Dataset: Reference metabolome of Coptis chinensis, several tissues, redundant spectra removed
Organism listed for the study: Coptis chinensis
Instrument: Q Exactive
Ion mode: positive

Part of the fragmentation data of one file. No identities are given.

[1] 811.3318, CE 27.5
mz[148.052] = 6
mz[166.063] = 9
mz[176.083] = 8
mz[181.086] = 100
mz[190.062] = 7
mz[205.086] = 13
mz[207.102] = 11
mz[211.075] = 5
mz[221.080] = 7
mz[225.091] = 4
mz[321.111] = 4
mz[334.106] = 8
mz[336.130] = 4
mz[341.138] = 6
mz[347.128] = 4
mz[362.150] = 5
mz[367.151] = 7
mz[393.169] = 16
mz[405.170] = 4
mz[423.180] = 20
mz[465.191] = 7
mz[545.214] = 5
mz[565.217] = 4
mz[599.226] = 4
mz[733.303] = 9
mz[751.313] = 11
mz[793.313] = 6
mz[811.329] = 9

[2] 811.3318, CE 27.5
mz[148.052] = 6
mz[166.063] = 10
mz[176.083] = 7
mz[181.086] = 100
mz[190.062] = 8
mz[205.086] = 14
mz[207.102] = 10
mz[221.081] = 4
mz[320.092] = 6
mz[334.108] = 5
mz[341.137] = 6
mz[367.153] = 6
mz[393.171] = 10
mz[395.185] = 5
mz[405.168] = 4
mz[423.181] = 13
mz[465.189] = 4
mz[545.221] = 5
mz[583.233] = 4
mz[681.266] = 6
mz[733.300] = 12
mz[751.313] = 18
mz[793.316] = 6
mz[811.330] = 14

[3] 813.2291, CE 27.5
mz[290.081] = 4
mz[304.060] = 8
mz[318.075] = 12
mz[319.084] = 31
mz[320.088] = 16
mz[334.107] = 67
mz[335.111] = 12
mz[336.120] = 4
mz[580.122] = 8
mz[594.137] = 8
mz[595.147] = 9
mz[605.130] = 4
mz[607.110] = 4
mz[608.124] = 18
mz[621.124] = 3
mz[622.133] = 10
mz[623.145] = 90
mz[637.159] = 14
mz[638.170] = 41
mz[813.224] = 100

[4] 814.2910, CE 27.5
mz[290.081] = 6
mz[304.060] = 6
mz[318.076] = 7
mz[319.084] = 42
mz[320.090] = 3
mz[334.107] = 100
mz[336.123] = 3
mz[814.292] = 38

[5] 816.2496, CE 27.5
mz[290.081] = 10
mz[302.081] = 3
mz[304.061] = 11
mz[318.076] = 15
mz[319.084] = 57
mz[334.107] = 100
mz[816.250] = 29

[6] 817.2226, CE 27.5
mz[174.055] = 3
mz[467.102] = 14
mz[468.105] = 12
mz[482.123] = 20
mz[483.132] = 10
mz[611.146] = 8
mz[622.139] = 5
mz[623.140] = 8
mz[625.124] = 72
mz[637.158] = 5
mz[639.141] = 24
mz[640.150] = 17
mz[654.164] = 13
mz[655.171] = 94
mz[817.224] = 100

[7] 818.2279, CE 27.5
mz[290.080] = 8
mz[304.060] = 8
mz[318.076] = 11
mz[319.084] = 49
mz[320.091] = 22
mz[322.107] = 9
mz[334.107] = 100
mz[336.122] = 5
mz[818.228] = 20

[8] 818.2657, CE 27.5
mz[290.081] = 9
mz[304.060] = 9
mz[318.076] = 11
mz[319.084] = 52
mz[320.092] = 3
mz[334.107] = 100
mz[336.124] = 5
mz[818.264] = 37

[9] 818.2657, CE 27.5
mz[290.081] = 9
mz[304.060] = 9
mz[318.076] = 11
mz[319.084] = 52
mz[320.092] = 3
mz[334.107] = 100
mz[336.124] = 5
mz[818.264] = 37

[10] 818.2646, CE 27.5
mz[290.081] = 10
mz[304.060] = 9
mz[318.076] = 12
mz[319.084] = 55
mz[334.107] = 100
mz[818.265] = 35

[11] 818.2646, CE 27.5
mz[290.081] = 10
mz[304.060] = 9
mz[318.076] = 13
mz[319.084] = 54
mz[334.107] = 100
mz[818.265] = 38

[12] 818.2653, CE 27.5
mz[290.081] = 9
mz[304.060] = 9
mz[318.076] = 12
mz[319.084] = 58
mz[334.107] = 100
mz[336.122] = 5
mz[818.265] = 36
